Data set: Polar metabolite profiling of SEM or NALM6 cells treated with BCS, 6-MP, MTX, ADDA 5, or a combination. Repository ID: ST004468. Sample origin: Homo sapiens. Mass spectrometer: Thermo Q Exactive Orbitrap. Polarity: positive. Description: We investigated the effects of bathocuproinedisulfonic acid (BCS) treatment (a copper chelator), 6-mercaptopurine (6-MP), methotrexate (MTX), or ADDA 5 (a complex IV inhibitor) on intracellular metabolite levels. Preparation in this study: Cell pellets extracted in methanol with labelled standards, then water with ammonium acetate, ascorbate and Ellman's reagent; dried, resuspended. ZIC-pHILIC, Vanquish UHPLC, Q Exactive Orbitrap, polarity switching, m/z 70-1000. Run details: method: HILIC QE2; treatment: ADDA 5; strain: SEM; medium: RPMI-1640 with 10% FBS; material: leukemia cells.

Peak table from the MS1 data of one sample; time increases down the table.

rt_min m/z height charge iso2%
7.23 442.145 1.8e5 - -
7.23 194.092 1.8e5 - -
7.23 285.119 1.8e5 - -
7.23 395.129 1.7e5 - -
7.23 783.100 1.7e5 - -
7.23 338.098 1.7e5 - -
7.23 238.082 1.6e5 - -
7.23 388.086 1.6e5 - -
7.23 471.172 1.5e5 - -
7.23 380.108 1.5e5 - -
7.26 399.103 9.8e5 - -
7.26 121.081 9.1e5 - -
7.26 258.061 8.8e5 - -
7.26 272.076 8.7e5 - -
7.26 371.053 8.4e5 - -
7.26 431.092 6.6e5 - -
7.26 375.103 5.5e5 - -
7.26 241.082 5.4e5 - -
7.26 137.035 5.0e5 - -
7.26 329.061 4.7e5 - -
7.26 345.129 4.5e5 - -
7.26 181.061 4.3e5 - -
7.26 154.050 4.1e5 - -
7.26 425.139 4.0e5 - -
7.26 772.066 4.0e5 - -
7.26 391.134 3.7e5 - -
7.26 255.061 3.5e5 - -
7.26 367.005 3.5e5 - -
7.26 423.049 3.3e5 - -
7.26 171.040 3.1e5 - -
7.26 233.065 3.1e5 - -
7.26 121.076 3.0e5 - -
7.26 302.097 3.0e5 - -
7.26 151.050 2.8e5 - -
7.26 258.073 2.7e5 - -
7.26 512.096 2.7e5 - -
7.26 298.103 2.6e5 - -
7.26 373.087 2.5e5 - -
7.26 368.108 2.3e5 - -
7.26 241.045 2.3e5 - -
7.26 128.071 2.3e5 - -
7.26 231.061 2.1e5 - -
7.26 412.098 2.1e5 - -
7.26 554.106 2.1e5 - -
7.26 590.100 2.1e5 - -
7.26 527.097 2.0e5 - -
7.26 469.156 2.0e5 - -
7.26 272.124 2.0e5 - -
7.26 179.082 1.9e5 - -
7.26 326.107 1.8e5 - -
7.26 226.071 1.8e5 - -
7.26 277.055 1.8e5 - -
7.26 402.113 1.7e5 - -
7.26 433.330 1.7e5 - -
7.26 136.039 1.6e5 - -
7.26 133.079 1.5e5 - -
7.26 330.081 1.5e5 - -
7.26 200.184 1.3e5 - -
7.26 240.098 1.2e5 - -
7.28 155.045 1.0e6 - -
7.28 274.080 6.3e5 - -
7.28 165.066 4.3e5 - -
7.28 391.097 3.9e5 - -
7.28 176.092 3.1e5 - -
7.28 421.144 3.0e5 - -
7.28 403.080 2.6e5 - -
7.28 157.097 2.5e5 - -
7.28 328.064 2.3e5 - -
7.28 155.010 2.2e5 - -
7.28 121.063 2.2e5 - -
7.28 120.070 2.1e5 - -
7.28 393.037 1.7e5 - -
7.28 640.034 1.6e5 - -
7.28 158.092 1.6e5 - -
7.28 288.119 1.4e5 - -
7.30 116.066 9.7e5 - -
7.30 117.068 6.6e5 - -
7.30 116.065 3.9e5 - -
7.30 427.097 2.8e5 - -
7.30 434.128 2.8e5 - -
7.30 193.061 2.2e5 - -
7.30 166.050 1.9e5 - -
7.30 195.061 1.8e5 - -
7.30 281.076 1.8e5 - -
7.30 269.113 1.7e5 - -
7.30 421.335 1.6e5 - -
7.33 372.139 8.1e5 - -
7.33 438.123 3.0e5 - -
7.33 210.040 1.8e5 - -
7.33 124.039 1.6e5 - -
7.35 291.082 8.4e5 - -
7.35 319.065 7.8e5 - -
7.35 290.087 6.5e5 - -
7.35 320.078 2.2e5 - -
7.35 317.047 1.8e5 - -
7.35 336.092 1.8e5 - -
7.35 362.108 1.7e5 - -
7.35 242.077 1.6e5 - -
7.38 175.071 1.1e6 - -
7.38 246.061 1.0e6 - -
7.38 384.152 9.8e5 - -
7.38 279.058 8.0e5 - -
7.38 786.162 3.3e5 - -
7.38 341.047 2.0e5 - -
7.40 228.050 6.2e5 - -
7.40 113.035 5.6e5 - -
7.40 383.053 2.9e5 - -
7.40 305.069 2.4e5 - -
7.40 365.118 1.3e5 - -
7.43 228.062 1.0e6 - -
7.43 183.029 5.3e5 - -
7.43 149.044 3.4e5 - -
7.43 95.024 2.2e5 - -
7.43 181.050 1.8e5 - -
7.43 183.040 1.6e5 - -
7.43 384.139 1.1e5 - -
7.45 379.107 5.7e5 - -
7.45 381.044 4.9e5 - -
7.45 141.018 3.9e5 - -
7.45 173.044 3.8e5 - -
7.45 185.044 3.2e5 - -
7.45 167.034 2.8e5 - -
7.45 279.071 2.2e5 - -
7.45 301.066 2.0e5 - -
7.45 127.039 1.5e5 - -
7.45 163.039 1.3e5 - -
7.48 169.061 8.1e5 - -
7.48 142.096 7.4e5 - -
7.48 113.023 5.0e5 - -
7.48 155.034 5.0e5 - -
7.48 333.129 3.6e5 - -
7.48 118.065 3.1e5 - -
7.48 143.034 2.9e5 - -
7.48 289.072 2.8e5 - -
7.48 179.034 2.4e5 - -
7.48 87.044 2.4e5 - -
7.48 459.172 2.1e5 - -
7.48 147.092 1.8e5 - -
7.48 555.111 1.6e5 - -
7.48 221.085 1.6e5 - -
7.48 239.149 1.5e5 - -
7.48 91.054 1.3e5 - -
7.50 119.049 9.6e5 - -
7.50 174.076 7.9e5 - -
7.50 147.044 7.2e5 - -
7.50 428.093 5.6e5 - -
7.50 129.064 5.1e5 - -
7.50 304.085 4.4e5 - -
7.50 156.065 4.2e5 - -
7.50 124.086 3.3e5 - -
7.50 257.090 3.2e5 - -
7.50 321.128 3.0e5 - -
7.50 260.087 2.1e5 - -
7.50 97.028 1.8e5 - -
7.50 377.088 1.7e5 - -
7.50 195.123 1.5e5 - -
7.50 306.263 1.4e5 - -
7.50 170.081 1.3e5 - -
7.50 177.087 1.2e5 - -
7.50 172.141 1.2e5 - -
7.50 132.102 1.2e5 - -
7.50 300.118 1.2e5 - -
7.50 411.150 1.2e5 - -
7.50 332.144 9.8e4 - -
7.52 144.096 4.6e5 - -
7.52 123.079 4.1e5 - -
7.52 263.061 3.8e5 - -
7.52 308.133 3.1e5 - -
7.52 322.103 2.6e5 - -
7.52 129.092 2.4e5 - -
7.52 193.090 2.2e5 - -
7.52 319.020 1.5e5 - -
7.52 71.013 1.5e5 - -
7.52 399.069 1.4e5 - -
7.52 326.084 1.3e5 - -
7.52 396.085 1.2e5 - -
7.55 209.044 6.7e5 - -
7.55 383.137 3.8e5 - -
7.55 318.118 2.7e5 - -
7.55 256.081 2.4e5 - -
7.55 365.091 1.7e5 - -
7.55 220.101 1.7e5 - -
7.55 320.108 1.6e5 - -
7.55 547.127 1.5e5 - -
7.55 139.039 1.4e5 - -
7.55 191.034 1.3e5 - -
7.55 298.053 1.1e5 - -
7.57 301.032 2.2e5 - -
7.57 304.102 1.9e5 - -
7.57 148.087 1.9e5 - -
7.57 232.129 1.6e5 - -
7.57 119.082 1.1e5 - -
7.60 390.119 3.4e5 - -
7.60 240.050 2.7e5 - -
7.60 136.112 2.6e5 - -
7.60 301.053 1.7e5 - -
7.60 267.047 1.3e5 - -
7.62 132.066 6.5e5 - -
7.62 366.139 1.7e5 - -
7.62 761.586 1.4e5 - -
7.62 789.617 1.3e5 - -
7.62 73.028 1.3e5 - -
7.65 225.072 6.6e5 - -
7.65 150.076 6.3e5 - -
7.65 302.086 4.3e5 - -
7.65 233.113 2.4e5 - -
7.65 172.133 1.5e5 - -
7.65 199.060 1.5e5 - -
7.65 125.023 1.2e5 - -
7.65 95.060 1.2e5 - -
7.65 590.100 1.0e5 - -
7.65 150.055 9.9e4 - -
7.67 327.103 5.9e5 - -
7.67 580.068 3.8e5 1 -
7.67 198.076 1.8e5 - -
7.67 208.103 1.6e5 - -
7.67 367.049 1.5e5 - -
7.70 126.055 5.2e5 - -
7.70 286.054 4.0e5 - -
7.70 291.118 3.1e5 - -
7.70 390.102 3.1e5 - -
7.70 537.146 2.8e5 - -
7.70 274.092 2.6e5 - -
7.70 426.124 2.5e5 - -
7.70 285.094 2.3e5 - -
7.70 198.185 1.4e5 - -
7.70 130.159 1.3e5 - -
7.70 463.118 1.2e5 - -
7.70 298.103 1.1e5 - -
7.72 148.097 2.6e5 - -
7.72 551.108 2.1e5 - -
7.72 308.087 1.8e5 - -
7.72 342.129 1.7e5 - -
7.74 289.055 9.9e5 1 -
7.74 252.107 7.1e5 - -
7.74 261.060 4.4e5 - -
7.74 329.047 3.2e5 - -
7.74 495.135 2.9e5 - -
7.74 334.053 1.6e5 - -
7.77 171.040 4.8e5 - -
7.77 415.155 2.9e5 - -
7.77 231.061 2.4e5 - -
7.77 257.027 2.0e5 - -
7.77 194.117 1.9e5 - -
7.77 273.108 1.8e5 - -
7.77 270.059 1.1e5 - -
7.79 242.066 6.9e5 - -
7.79 246.108 1.8e5 - -
7.79 553.124 1.8e5 - -
7.79 507.135 1.6e5 - -
7.79 163.133 1.6e5 - -
7.79 314.097 1.3e5 - -
7.79 445.108 1.2e5 - -
7.82 414.005 9.0e5 - -
7.82 173.092 7.8e5 - -
7.82 400.098 6.9e5 1 -
7.82 162.040 6.9e5 - -
7.82 110.024 2.3e5 - -
7.82 131.082 1.6e5 - -
7.82 511.131 1.6e5 - -
7.82 135.076 1.6e5 - -
7.82 302.135 1.5e5 - -
7.82 123.100 1.4e5 - -
7.82 374.070 1.4e5 - -
7.82 227.183 1.3e5 - -
7.82 334.076 1.2e5 - -
7.82 74.060 1.2e5 - -
7.82 136.039 1.1e5 - -
7.84 89.035 8.0e5 - -
7.84 251.095 6.9e5 - -
7.84 409.117 3.0e5 - -
7.84 543.157 2.9e5 - -
7.84 164.067 2.0e5 - -
7.84 343.074 1.6e5 - -
7.87 246.001 2.8e5 - -
7.87 209.049 2.3e5 - -
7.87 318.129 2.3e5 - -
7.87 311.108 2.0e5 - -
7.87 270.102 2.0e5 - -
7.87 177.087 1.4e5 - -
7.87 172.024 1.3e5 - -
7.89 319.113 5.0e5 - -
7.89 277.089 3.9e5 - -
7.89 411.150 1.8e5 - -
7.89 285.108 1.6e5 - -
7.89 452.103 1.2e5 - -
7.92 144.066 9.8e5 - -
7.92 188.055 4.3e5 - -
7.92 212.055 3.5e5 - -
7.92 236.014 3.2e5 - -
7.92 379.087 2.9e5 - -
7.92 663.069 2.3e5 - -
7.92 401.068 1.6e5 - -
7.92 174.059 1.5e5 - -
7.94 236.076 1.0e6 - -
7.94 385.127 4.0e5 - -
7.94 198.089 3.5e5 - -
7.94 339.081 2.4e5 - -
7.94 322.113 2.0e5 - -
7.94 296.072 1.9e5 - -
7.94 195.038 1.8e5 - -
7.94 288.119 9.8e4 - -
7.97 395.071 2.3e5 - -
7.97 406.097 1.7e5 - -
7.97 253.082 1.5e5 - -
7.97 319.020 1.4e5 - -
7.97 416.083 1.2e5 - -
7.97 204.050 1.2e5 - -
7.99 393.113 2.3e5 - -
7.99 370.074 2.2e5 - -
7.99 191.038 1.9e5 - -
7.99 371.108 1.9e5 - -
7.99 427.097 1.6e5 - -
7.99 547.128 1.6e5 - -
7.99 455.088 1.5e5 - -
7.99 413.064 1.3e5 - -
7.99 243.061 1.1e5 - -
7.99 177.066 1.0e5 - -
8.01 348.092 7.5e5 - -
8.01 376.134 6.3e5 - -
8.01 399.102 4.1e5 - -
8.01 367.016 2.9e5 - -
8.01 416.129 2.7e5 - -
8.01 215.055 2.7e5 - -
8.01 220.101 2.3e5 - -
8.01 368.108 1.9e5 - -
8.01 468.070 1.8e5 - -
8.01 191.164 1.4e5 - -
8.01 369.092 1.3e5 - -
8.01 424.108 1.3e5 - -
8.01 252.097 1.2e5 - -
8.04 403.097 1.0e6 1 -
8.04 346.087 5.9e5 - -
8.04 448.119 2.8e5 - -
8.04 444.124 2.7e5 - -
8.04 146.081 2.6e5 - -
8.04 223.071 2.5e5 - -
8.04 244.129 1.8e5 - -
8.04 377.166 1.3e5 - -
8.04 753.098 1.3e5 - -
8.04 372.139 1.2e5 - -
8.06 247.129 4.7e5 - -
8.06 356.108 3.3e5 - -
8.06 422.031 2.9e5 - -
8.06 159.076 2.5e5 - -
8.06 203.054 2.3e5 - -
8.06 428.092 2.2e5 - -
8.06 330.081 2.0e5 - -
8.06 224.076 2.0e5 - -
8.06 210.040 1.3e5 - -
8.09 810.131 5.5e5 - -
8.09 123.040 2.8e5 - -
8.09 442.108 2.5e5 - -
8.09 439.095 1.9e5 - -
8.09 278.027 1.9e5 - -
8.09 426.987 1.6e5 - -
8.09 407.129 1.4e5 - -
8.09 377.138 1.2e5 - -
8.11 154.044 3.6e5 - -
8.11 384.091 3.5e5 - -
8.11 74.024 2.1e5 - -
8.11 130.159 1.5e5 - -
8.14 203.058 4.6e5 - -
8.14 306.129 3.9e5 - -
8.14 185.049 3.5e5 - -
8.14 167.052 2.6e5 - -
8.14 313.066 2.5e5 - -
8.14 395.101 1.8e5 - -
8.14 529.141 1.5e5 - -
8.14 514.149 1.3e5 - -
8.14 365.118 1.2e5 - -
8.16 230.066 1.0e6 - -
8.16 216.050 6.2e5 - -
8.16 227.102 3.9e5 - -
8.16 181.058 2.3e5 - -
8.16 375.083 2.0e5 - -
8.16 572.117 2.0e5 - -
8.16 305.134 1.8e5 - -
8.16 198.185 1.7e5 - -
8.16 178.159 1.5e5 - -
8.19 149.035 1.1e6 1 -
8.19 109.040 7.3e5 - -
8.19 204.063 6.2e5 - -
8.19 237.108 4.1e5 - -
8.19 243.047 4.1e5 - -
8.19 279.118 4.0e5 - -
8.19 186.053 3.6e5 - -
8.19 344.089 2.6e5 - -
8.19 168.042 2.2e5 - -
8.19 221.065 1.8e5 - -
8.21 169.061 7.2e5 - -
8.21 151.050 4.6e5 - -
8.21 459.172 3.1e5 - -
8.21 192.040 2.6e5 - -
8.21 334.113 2.5e5 - -
8.21 140.071 2.5e5 - -
8.21 347.089 2.0e5 - -
8.21 81.045 1.6e5 - -
8.21 434.092 1.2e5 - -
8.23 269.039 1.1e6 - -
